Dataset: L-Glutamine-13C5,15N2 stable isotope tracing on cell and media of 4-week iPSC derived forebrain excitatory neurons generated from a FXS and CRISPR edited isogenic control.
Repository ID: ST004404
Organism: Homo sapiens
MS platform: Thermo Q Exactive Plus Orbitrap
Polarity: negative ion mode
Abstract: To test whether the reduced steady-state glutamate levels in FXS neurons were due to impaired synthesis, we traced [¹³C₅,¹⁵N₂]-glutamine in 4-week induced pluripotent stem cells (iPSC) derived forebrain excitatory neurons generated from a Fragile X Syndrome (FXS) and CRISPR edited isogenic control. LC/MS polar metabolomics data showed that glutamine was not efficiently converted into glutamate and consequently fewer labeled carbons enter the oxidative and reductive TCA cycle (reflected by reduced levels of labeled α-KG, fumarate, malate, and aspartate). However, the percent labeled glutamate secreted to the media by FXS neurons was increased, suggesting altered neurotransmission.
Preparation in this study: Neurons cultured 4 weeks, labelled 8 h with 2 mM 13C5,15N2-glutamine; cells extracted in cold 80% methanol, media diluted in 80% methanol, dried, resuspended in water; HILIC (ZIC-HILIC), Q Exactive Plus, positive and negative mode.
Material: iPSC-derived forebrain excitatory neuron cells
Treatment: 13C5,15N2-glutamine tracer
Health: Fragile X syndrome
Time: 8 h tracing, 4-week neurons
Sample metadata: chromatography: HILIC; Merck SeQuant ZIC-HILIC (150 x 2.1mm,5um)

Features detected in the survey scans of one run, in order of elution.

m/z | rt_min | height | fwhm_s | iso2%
89.026 | 5.11 | 1.4e5 | 14 | -
544.219 | 5.11 | 7.0e4 | 14 | -
121.028 | 5.13 | 4.2e5 | 28 | -
187.041 | 5.13 | 3.7e5 | 10 | -
91.039 | 5.13 | 2.1e5 | 26 | -
153.066 | 5.13 | 1.3e5 | 20 | -
84.019 | 5.13 | 9.4e4 | 9 | -
253.067 | 5.13 | 9.0e4 | 17 | -
136.990 | 5.13 | 7.1e4 | 9 | -
89.050 | 5.13 | 6.4e4 | 6 | -
580.124 | 5.15 | 2.8e5 | 10 | -
427.971 | 5.15 | 1.7e5 | 13 | -
327.850 | 5.15 | 9.6e4 | 5 | -
610.080 | 5.15 | 7.8e4 | 9 | -
294.112 | 5.16 | 8.2e4 | 18 | -
679.081 | 5.18 | 3.8e5 | 30 | -
112.050 | 5.18 | 3.6e5 | 154 | -
167.057 | 5.18 | 1.0e5 | 10 | -
185.154 | 5.18 | 9.0e4 | 9 | -
270.976 | 5.18 | 8.1e4 | 9 | -
579.988 | 5.18 | 6.6e4 | 11 | -
502.011 | 5.20 | 3.3e5 | 7 | -
99.044 | 5.20 | 9.5e4 | 11 | -
152.001 | 5.20 | 7.9e4 | 6 | -
388.128 | 5.20 | 7.4e4 | 10 | -
162.022 | 5.20 | 6.4e4 | 7 | -
269.070 | 5.20 | 5.6e4 | 9 | -
605.985 | 5.21 | 6.0e4 | 9 | -
639.150 | 5.23 | 2.3e5 | 6 | -
252.074 | 5.23 | 1.9e5 | 17 | -
97.028 | 5.23 | 1.3e5 | 14 | -
135.049 | 5.23 | 1.1e5 | 16 | -
481.123 | 5.23 | 7.2e4 | 7 | -
390.020 | 5.23 | 7.0e4 | 7 | -
413.023 | 5.23 | 1.4e5 | 6 | -
685.201 | 5.23 | 5.5e4 | 11 | -
130.081 | 5.25 | 3.7e5 | 7 | -
116.034 | 5.25 | 1.4e5 | 21 | -
135.011 | 5.25 | 8.3e4 | 7 | -
100.984 | 5.25 | 7.8e4 | 11 | -
333.092 | 5.25 | 6.5e4 | 9 | -
94.003 | 5.27 | 5.0e5 | 7 | -
161.082 | 5.27 | 5.0e5 | 17 | -
96.055 | 5.27 | 5.0e5 | 26 | -
138.030 | 5.27 | 4.8e5 | 16 | -
123.019 | 5.27 | 4.7e5 | 10 | -
134.071 | 5.27 | 4.6e5 | 28 | -
139.050 | 5.27 | 4.3e5 | 23 | -
228.089 | 5.27 | 3.9e5 | 20 | -
162.078 | 5.27 | 3.8e5 | 11 | -
166.061 | 5.27 | 3.8e5 | 26 | -
100.039 | 5.27 | 3.6e5 | 35 | -
96.008 | 5.27 | 3.5e5 | 11 | -
113.034 | 5.27 | 3.2e5 | 30 | -
146.965 | 5.27 | 3.2e5 | 7 | -
115.014 | 5.27 | 3.1e5 | 7 | -
132.019 | 5.27 | 3.0e5 | 16 | -
178.061 | 5.27 | 2.8e5 | 26 | -
179.057 | 5.27 | 2.7e5 | 14 | -
76.987 | 5.27 | 2.7e5 | 7 | -
230.105 | 5.27 | 2.6e5 | 9 | -
98.035 | 5.27 | 2.6e5 | 21 | -
188.093 | 5.27 | 2.6e5 | 27 | -
177.041 | 5.27 | 2.5e5 | 13 | -
127.050 | 5.27 | 2.5e5 | 28 | -
176.057 | 5.27 | 2.4e5 | 26 | -
137.046 | 5.27 | 2.4e5 | 11 | -
185.046 | 5.27 | 2.2e5 | 11 | -
218.068 | 5.27 | 2.1e5 | 9 | -
155.045 | 5.27 | 1.9e5 | 6 | -
149.035 | 5.27 | 1.8e5 | 16 | -
154.061 | 5.27 | 1.8e5 | 24 | -
123.030 | 5.27 | 1.8e5 | 10 | -
119.035 | 5.27 | 1.6e5 | 11 | -
94.040 | 5.27 | 1.6e5 | 21 | -
217.073 | 5.27 | 1.6e5 | 23 | -
126.019 | 5.27 | 1.6e5 | 10 | -
189.041 | 5.27 | 1.6e5 | 11 | -
212.057 | 5.27 | 1.6e5 | 9 | -
257.116 | 5.27 | 1.5e5 | 3 | -
73.016 | 5.27 | 1.5e5 | 13 | -
125.071 | 5.27 | 1.5e5 | 23 | -
141.030 | 5.27 | 1.4e5 | 11 | -
137.071 | 5.27 | 1.4e5 | 18 | -
153.030 | 5.27 | 1.4e5 | 21 | -
172.957 | 5.27 | 1.4e5 | 7 | -
100.003 | 5.27 | 1.3e5 | 10 | -
152.082 | 5.27 | 1.3e5 | 10 | -
84.019 | 5.27 | 1.3e5 | 11 | -
187.081 | 5.27 | 1.3e5 | 13 | -
72.008 | 5.27 | 1.2e5 | 10 | -
215.057 | 5.27 | 1.2e5 | 10 | -
259.095 | 5.27 | 1.1e5 | 7 | -
85.039 | 5.27 | 1.1e5 | 6 | -
156.066 | 5.27 | 1.0e5 | 14 | -
195.067 | 5.27 | 9.9e4 | 11 | -
226.084 | 5.27 | 9.5e4 | 7 | -
180.041 | 5.27 | 9.3e4 | 6 | -
256.120 | 5.27 | 8.8e4 | 4 | -
242.068 | 5.27 | 8.6e4 | 10 | -
